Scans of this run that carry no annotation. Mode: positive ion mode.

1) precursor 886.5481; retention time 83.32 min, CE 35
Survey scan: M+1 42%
productMz: [454.4755,525.1709,548.4778,618.4911,733.2762,737.9608,773.6210,849.4435,867.4182,868.4681]
rel: [100,23,25,36,28,29,48,26,40,70]

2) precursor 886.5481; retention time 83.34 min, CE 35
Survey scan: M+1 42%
productMz: [313.1870,436.2536,455.5369,557.3688,716.2247,732.6520,742.5100,825.2227,828.5206,869.1872]
rel: [32,23,65,23,30,28,100,23,23,91]

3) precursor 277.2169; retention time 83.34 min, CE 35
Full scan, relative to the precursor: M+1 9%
productMz: [121.0435,135.0716,149.1178,161.1694,163.1285,195.0591,221.2104,235.1350,241.2306,259.2641]
rel: [37,80,100,20,44,21,24,31,35,59]

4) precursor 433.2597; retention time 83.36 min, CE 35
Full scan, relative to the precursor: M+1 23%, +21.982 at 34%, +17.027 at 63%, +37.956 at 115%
productMz: [147.0120,215.2276,233.2070,251.2471,268.9824,271.1123,415.2597]
rel: [8,25,25,100,37,6,21]

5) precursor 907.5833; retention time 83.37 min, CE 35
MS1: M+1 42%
productMz: [313.3442,350.3206,436.2269,440.5017,454.3088,547.2646,745.6307,845.9211,888.4423,889.6697]
rel: [8,7,14,6,100,5,8,7,14,15]

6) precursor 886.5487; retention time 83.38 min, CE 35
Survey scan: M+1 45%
productMz: [483.3396,521.3431,541.5866,551.0607,589.4005,684.0066,723.6016,725.4932,729.8121,878.3693]
rel: [37,100,40,34,56,56,40,47,43,34]

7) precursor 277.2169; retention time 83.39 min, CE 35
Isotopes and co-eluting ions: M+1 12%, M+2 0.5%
productMz: [121.0623,135.0942,149.0936,161.1723,163.1023,195.0878,221.2250,235.1840,241.1854,259.2071]
rel: [42,84,100,23,47,22,27,25,42,64]

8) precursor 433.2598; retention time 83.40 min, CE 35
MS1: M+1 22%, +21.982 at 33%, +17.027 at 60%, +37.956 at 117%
productMz: [146.9156,215.1819,233.1651,251.2011,269.0852,271.0975,415.3816]
rel: [8,17,26,100,34,7,11]

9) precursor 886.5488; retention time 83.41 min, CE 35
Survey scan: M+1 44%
productMz: [454.2584,481.3937,531.3008,592.8767,646.1531,870.6390]
rel: [75,62,81,81,62,100]

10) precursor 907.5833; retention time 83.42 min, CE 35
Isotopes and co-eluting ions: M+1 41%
productMz: [436.3763,454.2986,455.4455,846.2160,889.3558]
rel: [9,100,15,7,14]

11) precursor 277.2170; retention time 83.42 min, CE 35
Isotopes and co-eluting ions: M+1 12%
productMz: [106.9559,120.9668,135.0625,149.1100,163.0714,195.0406,221.1186,235.2264,241.2549,259.2493]
rel: [20,39,80,100,48,21,26,26,42,54]

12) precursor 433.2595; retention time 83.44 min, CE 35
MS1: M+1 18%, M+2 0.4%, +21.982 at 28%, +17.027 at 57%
productMz: [146.8683,215.2245,233.1992,251.1489,269.0408,271.1806,415.0578]
rel: [7,23,33,100,35,11,32]

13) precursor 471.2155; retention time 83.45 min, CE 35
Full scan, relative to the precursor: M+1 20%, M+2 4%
productMz: [219.0322,307.2973,308.3775,340.2927,397.4669,416.0356,430.1749,431.1411,443.1417,462.1076]
rel: [6,100,58,5,11,5,6,22,5,5]

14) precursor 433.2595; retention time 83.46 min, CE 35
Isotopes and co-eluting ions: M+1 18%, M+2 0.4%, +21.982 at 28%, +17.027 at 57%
productMz: [146.9696,215.1537,216.1187,233.1482,251.1697,252.1634,269.0945,270.2862,402.2938,416.4326]
rel: [8,23,16,16,100,89,39,23,11,38]

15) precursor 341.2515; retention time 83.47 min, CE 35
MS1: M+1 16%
productMz: [135.0826,247.2964,323.2969]
rel: [4,5,100]

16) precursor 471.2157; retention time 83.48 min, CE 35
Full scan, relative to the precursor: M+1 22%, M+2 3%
productMz: [239.2054,307.3026,410.1170,430.4591,453.3454]
rel: [4,100,8,6,6]

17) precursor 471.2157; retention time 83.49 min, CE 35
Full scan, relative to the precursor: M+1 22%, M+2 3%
productMz: [256.9384,291.2722,307.1881,308.3239,415.4588,426.4599,430.0584,431.2503,453.8646,454.5539]
rel: [8,9,100,70,8,17,15,14,11,9]

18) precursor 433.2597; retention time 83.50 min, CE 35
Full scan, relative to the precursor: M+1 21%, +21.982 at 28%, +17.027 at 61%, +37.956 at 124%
productMz: [147.0573,215.2078,216.2704,233.2178,251.2281,252.1909,269.0244,341.3286,415.4315,416.3229]
rel: [19,17,21,22,100,65,55,17,23,35]

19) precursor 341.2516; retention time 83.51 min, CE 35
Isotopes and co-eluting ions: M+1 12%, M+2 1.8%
productMz: [135.0947,247.2637,323.2753]
rel: [5,5,100]

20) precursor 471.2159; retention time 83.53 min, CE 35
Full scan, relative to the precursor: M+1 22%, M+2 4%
productMz: [307.2747,365.3004,386.1105,430.1263,453.3979]
rel: [100,5,6,18,14]

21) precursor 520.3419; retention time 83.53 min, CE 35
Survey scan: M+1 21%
productMz: [184.0254,502.4022]
rel: [32,100]

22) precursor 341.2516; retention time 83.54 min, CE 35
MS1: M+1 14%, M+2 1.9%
productMz: [247.2395,323.2656]
rel: [5,100]

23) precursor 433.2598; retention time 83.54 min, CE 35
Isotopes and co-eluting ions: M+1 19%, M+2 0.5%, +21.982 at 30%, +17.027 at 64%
productMz: [233.1128,234.2497,251.2412,252.2161,269.1464,270.1400,271.0170,272.1338,415.3075,416.2132]
rel: [32,45,100,65,33,65,16,24,62,59]

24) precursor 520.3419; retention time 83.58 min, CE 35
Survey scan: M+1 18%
productMz: [184.0613,502.5167]
rel: [34,100]

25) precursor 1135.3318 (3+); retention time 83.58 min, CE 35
productMz: [878.2057,994.2968,1051.0284,1075.6780,1107.7795,1123.7633,1124.8840,1209.5713,1408.3927,1458.4552]
rel: [21,30,44,25,24,29,27,22,22,100]

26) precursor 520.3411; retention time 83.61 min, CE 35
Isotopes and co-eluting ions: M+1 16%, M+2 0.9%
productMz: [184.0613,502.4131]
rel: [36,100]

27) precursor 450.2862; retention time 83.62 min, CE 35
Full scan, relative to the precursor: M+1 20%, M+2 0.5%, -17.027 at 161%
productMz: [226.9112,279.9229,313.1104,364.0373,421.1190,432.2467,440.9759]
rel: [30,31,18,16,18,100,51]

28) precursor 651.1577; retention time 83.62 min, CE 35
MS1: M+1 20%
productMz: [271.0417,433.1175,509.3754,519.1951,565.1415]
rel: [100,5,6,70,7]

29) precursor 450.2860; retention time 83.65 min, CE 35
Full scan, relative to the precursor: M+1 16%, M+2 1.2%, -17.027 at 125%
productMz: [334.0188,335.3747,369.7534,408.4847,432.4549]
rel: [24,20,20,22,100]

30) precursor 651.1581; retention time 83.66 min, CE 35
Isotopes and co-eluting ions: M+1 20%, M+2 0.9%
productMz: [271.0889,433.1881,475.2495,519.1743,565.1442]
rel: [100,6,4,63,6]

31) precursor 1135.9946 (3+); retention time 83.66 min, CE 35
productMz: [822.2728,958.6895,994.1898,1050.8185,1117.8004,1191.4707,1282.9786,1304.3301,1364.8472,1458.3729]
rel: [49,30,44,73,29,24,69,28,100,70]

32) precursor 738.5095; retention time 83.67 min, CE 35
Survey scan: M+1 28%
productMz: [597.5639]
rel: [100]

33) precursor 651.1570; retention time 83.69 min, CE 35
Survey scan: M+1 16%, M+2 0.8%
productMz: [271.0554,433.2425,519.2189,565.0346,633.2279]
rel: [100,5,74,5,5]

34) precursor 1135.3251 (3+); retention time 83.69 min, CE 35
productMz: [958.5974,994.3496,1050.6466,1180.8533,1209.3190,1283.0342,1364.5240,1440.8464,1458.4000,1488.5082]
rel: [53,79,60,70,89,100,59,55,79,48]

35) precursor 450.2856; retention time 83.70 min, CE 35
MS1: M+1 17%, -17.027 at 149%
productMz: [255.2361,379.2740,398.6933,407.1178,412.1359,415.2256,431.3834,432.3681]
rel: [59,55,76,73,44,79,44,100]

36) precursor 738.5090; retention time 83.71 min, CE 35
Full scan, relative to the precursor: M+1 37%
productMz: [597.5897]
rel: [100]

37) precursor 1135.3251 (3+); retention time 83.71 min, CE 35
productMz: [822.3301,958.8639,994.5166,1050.6289,1051.3970,1181.1757,1209.4509,1283.1969,1408.2203,1458.9530]
rel: [15,39,59,22,19,19,58,100,23,52]

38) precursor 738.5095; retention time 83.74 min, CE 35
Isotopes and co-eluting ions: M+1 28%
productMz: [597.5551]
rel: [100]

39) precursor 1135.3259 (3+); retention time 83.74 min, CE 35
productMz: [958.8138,994.5463,1050.9419,1181.1681,1209.6379,1283.2235,1284.1277,1364.4221,1408.6320,1458.9672]
rel: [51,37,23,56,37,100,31,25,29,81]

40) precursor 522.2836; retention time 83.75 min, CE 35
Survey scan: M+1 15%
productMz: [184.1261,337.4005,503.4789,504.4609]
rel: [11,100,35,22]

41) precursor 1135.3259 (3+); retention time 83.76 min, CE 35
productMz: [837.3677,994.2257,1050.6694,1115.4377,1123.8303,1137.2808,1171.2059,1197.9983,1282.9277,1302.3459]
rel: [37,70,85,41,78,47,100,48,48,52]

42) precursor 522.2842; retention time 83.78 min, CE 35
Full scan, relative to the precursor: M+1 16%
productMz: [184.0095,337.2707,503.4598,504.4628]
rel: [9,100,40,27]

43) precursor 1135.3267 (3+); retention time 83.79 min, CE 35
productMz: [959.1346,994.6001,1050.7002,1051.4272,1209.6587,1283.2047,1364.7584,1408.2416,1417.5312,1458.8776]
rel: [50,58,43,26,55,94,58,34,30,100]

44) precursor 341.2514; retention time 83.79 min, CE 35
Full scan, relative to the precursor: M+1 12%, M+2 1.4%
productMz: [149.1021,177.0928,191.0415,227.1895,243.0674,245.1315,259.1041,307.3687,324.3791,325.3578]
rel: [7,30,6,5,8,45,6,5,65,100]

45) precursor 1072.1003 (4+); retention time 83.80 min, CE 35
productMz: [409.3482,508.4883,846.0103,909.5623,1211.7554,1235.0818,1236.0397,1236.8379,1293.3057,1365.4155]
rel: [16,12,11,97,11,94,22,27,100,12]

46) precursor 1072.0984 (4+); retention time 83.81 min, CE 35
productMz: [409.3629,908.5631,909.5986,1234.6838,1235.3075,1236.2544,1260.4023,1293.1387,1321.7742,1322.5345]
rel: [17,27,43,49,41,24,13,100,33,14]

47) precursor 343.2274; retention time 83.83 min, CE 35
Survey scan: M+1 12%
productMz: [149.0798,177.0589,207.1020,227.1626,243.2089,245.2120,259.1558,261.2807,324.3102,325.3622]
rel: [12,44,11,10,13,85,10,11,59,100]

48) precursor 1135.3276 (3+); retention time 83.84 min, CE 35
productMz: [885.5417,972.7080,1026.8882,1050.6506,1061.7122,1122.7783,1180.8921,1209.5922,1440.2781,1470.1649]
rel: [22,20,19,30,35,29,17,100,22,19]

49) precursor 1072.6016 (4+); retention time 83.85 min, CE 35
productMz: [508.5226,844.6942,846.0601,909.3827,910.1304,1234.9637,1260.2573,1292.8552,1293.4576,1321.8562]
rel: [23,20,19,83,33,100,32,30,64,16]

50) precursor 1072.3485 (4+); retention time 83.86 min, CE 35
productMz: [852.7264,908.6644,909.5651,1002.3174,1211.2111,1234.7510,1248.8934,1293.6116,1501.3068,1767.7064]
rel: [12,58,20,12,20,100,12,14,12,13]

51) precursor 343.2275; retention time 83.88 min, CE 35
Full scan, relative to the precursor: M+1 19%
productMz: [149.0878,177.1047,207.1070,227.1096,243.1511,245.1673,259.1158,287.1577,324.2968,325.2416]
rel: [21,52,11,13,14,100,17,12,40,79]

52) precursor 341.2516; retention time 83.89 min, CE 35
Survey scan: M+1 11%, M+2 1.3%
productMz: [121.0188,243.1094,247.3033,323.3081]
rel: [4,5,6,100]

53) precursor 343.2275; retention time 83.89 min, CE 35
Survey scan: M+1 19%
productMz: [149.0529,177.1117,178.1035,227.1885,243.1413,245.0525,246.1710,287.2015,325.3043,326.3531]
rel: [21,67,18,18,16,100,45,12,71,41]

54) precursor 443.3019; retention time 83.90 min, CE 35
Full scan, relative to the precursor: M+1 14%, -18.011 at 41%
productMz: [191.1090,261.2239,355.3650,371.4527,397.4296,400.3898,407.3348,411.1591,425.4494,427.0316]
rel: [16,47,10,13,30,11,56,19,100,17]

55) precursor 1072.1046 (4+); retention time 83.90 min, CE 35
productMz: [409.4260,778.8594,845.3279,909.4222,910.2144,1234.9512,1235.7502,1260.1707,1292.7748,1293.5054]
rel: [18,20,16,62,17,91,20,100,72,32]

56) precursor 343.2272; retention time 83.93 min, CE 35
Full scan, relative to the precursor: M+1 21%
productMz: [149.1270,162.9816,177.1035,178.0845,191.0508,227.0920,245.1465,246.1645,325.2296,326.3099]
rel: [18,13,61,16,14,20,100,50,54,39]

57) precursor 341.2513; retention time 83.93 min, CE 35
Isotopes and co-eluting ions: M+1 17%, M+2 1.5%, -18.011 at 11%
productMz: [135.0855,243.1026,247.2765,323.3199]
rel: [5,7,7,100]

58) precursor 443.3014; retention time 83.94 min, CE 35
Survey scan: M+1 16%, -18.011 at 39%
productMz: [191.0283,261.0812,263.3063,293.1505,351.0669,369.8092,397.2172,407.3694,425.3232,426.2539]
rel: [13,25,6,9,7,12,18,30,100,14]

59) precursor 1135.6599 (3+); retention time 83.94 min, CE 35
productMz: [822.1713,914.0898,991.6729,1050.6755,1083.1846,1209.1394,1282.9321,1364.3188,1488.6202,1515.8009]
rel: [57,39,43,100,34,98,47,66,48,61]

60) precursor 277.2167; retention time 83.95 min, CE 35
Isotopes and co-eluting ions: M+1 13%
productMz: [121.0518,135.0491,149.0085,161.0912,163.0847,195.1046,221.1766,235.2141,241.1243,259.2076]
rel: [43,96,100,22,43,24,30,48,49,77]

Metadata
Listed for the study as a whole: Petroselinum crispum, blank sample
Acquired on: LTQ-FT (Thermo Fisher Scientific)
Sample: tissue: shoot; organism: Petroselinum crispum; treatment: cultivation shelf grown, 34S labeled; cultivar: Paramount
Dataset: LC-MS analysis of parsley
Accession: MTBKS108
